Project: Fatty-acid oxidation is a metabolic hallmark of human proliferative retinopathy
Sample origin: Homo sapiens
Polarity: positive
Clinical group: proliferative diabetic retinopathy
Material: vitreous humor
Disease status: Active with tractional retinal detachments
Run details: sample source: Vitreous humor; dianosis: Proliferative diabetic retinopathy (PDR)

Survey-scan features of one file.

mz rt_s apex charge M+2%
294.135 208 3.7e5 - -
159.046 208 1.3e6 - -
369.081 208 5.4e5 - -
273.078 208 4.2e5 - -
238.107 208 4.1e5 - -
424.143 208 2.4e5 - -
335.041 208 2.1e5 - -
248.113 208 1.9e5 - -
232.070 208 1.8e5 - -
364.122 209 6.9e5 1 -
248.081 209 4.1e5 1 42
468.095 209 3.6e5 - -
363.125 209 3.5e5 - -
467.099 209 2.8e5 - -
200.072 209 2.4e5 1 -
300.090 209 2.0e5 - -
249.078 210 1.8e6 - -
208.064 210 9.9e5 1 -
540.447 210 2.0e5 - -
186.981 210 1.7e5 - -
192.102 210 1.7e5 - -
230.102 210 4.2e5 - -
158.050 210 3.3e5 - -
161.092 210 2.2e5 - -
205.072 210 2.1e5 - -
192.069 211 2.3e5 - -
526.431 212 2.5e5 1 -
338.162 212 1.6e5 - -
144.065 213 8.7e5 - -
118.086 213 8.4e5 1 -
111.020 213 3.7e5 - -
190.053 213 2.6e5 - -
254.102 213 2.1e5 - -
116.045 214 9.1e5 - -
113.040 214 1.8e5 - -
150.058 214 1.5e5 - -
159.117 214 1.5e5 - -
231.067 214 2.1e6 - -
272.060 214 9.3e5 - -
344.114 214 8.9e5 - -
449.084 214 2.9e5 - -
448.087 214 1.5e5 - -
156.102 214 1.5e5 - -
416.191 215 5.9e5 - -
230.071 215 5.2e5 - -
430.099 215 3.3e5 - -
512.416 215 2.9e5 - -
245.083 215 2.0e5 - -
429.103 215 1.5e5 - -
329.186 215 4.4e5 - -
237.023 215 3.9e5 - -
181.061 215 3.4e5 - -
273.089 215 2.4e5 - -
367.092 215 1.9e5 - -
326.125 215 1.6e5 - -
72.044 215 1.5e5 - -
128.071 216 4.6e5 - -
255.078 216 2.9e5 - -
271.064 216 2.4e5 - -
147.084 216 1.8e5 - -
390.168 216 1.5e5 - -
229.082 217 1.9e6 1 -
133.049 217 1.8e6 1 -
157.061 217 7.3e5 - -
210.112 217 2.6e5 - -
305.124 219 8.2e5 - -
156.077 219 5.4e5 - -
268.120 220 1.6e5 - -
366.137 220 1.4e5 - -
114.091 220 1.9e6 1 -
159.051 220 1.2e6 - -
114.055 220 1.2e6 - -
74.060 220 1.1e6 - -
155.070 220 3.7e5 - -
267.123 220 1.7e5 - -
211.071 221 1.0e6 - -
233.083 221 3.3e5 - -
207.102 221 2.6e5 - -
352.177 221 2.5e5 - -
372.093 221 1.9e5 - -
323.150 222 1.3e6 1 -
209.056 222 4.4e5 - -
142.067 222 2.5e5 - -
311.076 222 1.6e5 - -
248.096 222 7.6e5 - -
251.077 222 2.2e5 - -
197.128 222 1.7e5 - -
336.063 223 4.0e5 1 34
312.072 223 1.7e5 - -
208.099 223 1.1e6 - -
156.077 223 5.6e5 - -
269.074 224 2.4e5 - -
145.067 224 1.8e5 - -
348.129 224 1.7e5 - -
308.132 224 1.7e5 - -
428.120 224 1.4e5 - -
351.066 224 4.6e5 - -
137.046 224 4.4e5 - -
448.306 224 4.0e5 - -
215.072 224 1.5e5 - -
167.056 224 1.5e5 - -
314.088 225 2.6e5 - -
226.082 226 1.6e5 - -
116.071 227 3.7e5 - -
129.066 227 2.4e5 - -
233.103 227 2.1e5 - -
198.062 229 4.9e5 - -
330.102 229 4.5e5 - -
394.132 229 3.3e5 - -
393.136 229 1.8e5 - -
195.076 229 1.4e5 - -
400.088 230 5.7e5 - -
402.104 230 2.5e5 - -
261.078 230 3.9e5 1 -
298.130 230 2.2e5 - -
295.118 231 1.3e6 1 36
278.104 231 5.2e5 1 -
171.046 231 4.6e5 - -
153.041 231 4.0e5 - -
399.092 231 3.1e5 - -
206.102 231 2.8e5 - -
180.087 231 2.4e5 - -
243.067 231 2.3e5 - -
277.108 231 1.4e5 - -
158.081 231 3.1e5 - -
598.489 231 1.5e5 - -
127.039 232 1.1e6 1 -
262.092 232 1.1e6 1 -
584.473 232 2.4e5 1 -
189.056 232 2.0e5 - -
97.028 232 8.3e5 - -
301.074 232 5.4e5 - -
249.023 232 4.6e5 - -
163.060 233 3.1e5 - -
132.065 233 5.6e5 - -
140.071 233 5.1e5 - -
267.034 233 3.5e5 - -
386.146 233 2.9e5 - -
490.120 233 2.5e5 - -
165.066 233 2.4e5 - -
162.076 234 1.7e6 1 -
144.065 234 1.6e6 1 -
90.055 234 1.2e6 - -
302.123 234 1.0e6 1 -
123.055 234 9.0e5 1 -
169.097 234 5.3e5 1 -
284.060 234 3.6e5 - -
194.066 234 2.9e5 - -
556.442 234 2.2e5 - -
458.202 235 2.7e5 1 -
570.458 235 2.3e5 1 -
139.087 235 1.6e5 - -
241.093 235 2.3e6 1 -
126.055 235 6.3e5 1 -
310.092 235 2.2e5 - -
201.123 235 1.5e5 - -
242.077 236 4.0e5 - -
224.066 236 5.9e5 1 -
183.051 236 2.9e5 - -
415.211 237 1.2e6 - -
243.088 237 9.7e5 - -
200.111 237 5.2e5 - -
252.125 237 3.7e5 - -
174.112 237 2.7e5 - -
271.119 237 1.9e5 - -
133.052 237 1.5e5 - -
157.097 237 4.3e5 - -
130.086 237 3.0e5 - -
149.096 237 2.2e5 - -
124.087 238 1.4e6 - -
81.045 238 1.7e5 - -
173.078 238 2.3e5 - -
311.155 239 1.5e5 - -
134.060 240 9.2e5 - -
133.086 240 3.4e5 - -
257.103 240 2.0e5 - -
159.030 240 1.5e5 - -
89.060 240 9.1e5 - -
345.181 240 8.8e5 1 -
325.155 240 4.0e5 1 -
193.061 240 3.2e5 - -
484.290 240 2.3e5 - -
279.123 240 2.1e5 - -
83.049 240 1.8e5 - -
258.081 240 1.8e5 - -
301.004 240 1.7e5 - -
152.071 241 4.2e5 - -
286.076 241 2.7e5 - -
212.193 241 2.7e5 - -
501.187 241 2.6e5 1 -
168.123 241 2.4e5 - -
197.988 241 2.4e5 - -
173.067 241 2.3e5 - -
484.160 241 1.8e5 - -
280.120 241 8.0e5 1 -
334.092 241 2.4e5 1 -
308.128 241 2.1e5 - -
200.988 241 1.9e5 - -
153.127 241 1.7e5 - -
177.077 242 1.3e6 - -
